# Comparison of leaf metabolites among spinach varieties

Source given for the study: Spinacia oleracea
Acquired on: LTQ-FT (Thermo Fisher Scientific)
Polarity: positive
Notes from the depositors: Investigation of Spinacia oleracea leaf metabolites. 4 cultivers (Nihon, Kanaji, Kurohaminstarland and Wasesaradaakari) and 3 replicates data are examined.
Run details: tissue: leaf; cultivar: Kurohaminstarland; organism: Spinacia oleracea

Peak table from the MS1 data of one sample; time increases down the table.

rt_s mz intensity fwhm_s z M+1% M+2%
1204 294.263 9.2e3 29 - - -
1207 421.089 1.6e4 13 - - -
1209 328.584 4.0e4 8 - - -
1209 1103.701 7.4e3 25 - - -
1211 142.097 2.2e4 25 - - -
1220 377.041 3.9e4 12 1 11 -
1220 236.184 2.7e4 21 - - -
1220 983.031 1.2e4 9 - - -
1222 810.880 1.3e4 77 - - -
1222 1123.678 7.9e3 14 - - -
1224 670.291 3.1e4 6 - - -
1224 470.357 9.6e3 25 - - -
1226 445.134 3.8e4 8 - - -
1226 833.235 9.9e3 20 - - -
1229 811.380 6.7e3 29 - - -
1229 188.017 4.1e3 19 - - -
1231 224.185 1.8e4 34 - - -
1234 143.118 6.9e3 52 - - -
1236 198.185 1.1e4 18 - - -
1236 810.433 8.0e3 46 - - -
1238 536.270 2.4e4 15 - - -
1238 142.097 2.0e4 11 - - -
1238 769.276 1.7e4 13 - - -
1242 266.232 4.0e4 13 1 16 -
1242 593.243 2.3e4 14 - - -
1242 198.185 1.1e4 55 - - -
1242 294.264 8.8e3 19 - - -
1247 1009.282 3.7e4 7 - - -
1247 541.281 1.4e4 64 - - -
1249 324.207 8.0e3 63 - - -
1249 188.018 7.8e3 16 - - -
1249 1120.728 7.3e3 21 - - -
1251 142.097 2.1e4 18 - - -
1253 509.092 3.6e4 9 - - -
1253 656.218 2.5e4 9 - - -
1256 266.232 3.8e4 20 - - -
1258 224.185 1.3e4 12 - - -
1258 188.019 7.1e3 20 - - -
1261 249.206 1.2e4 21 - - -
1265 142.097 2.1e4 21 - - -
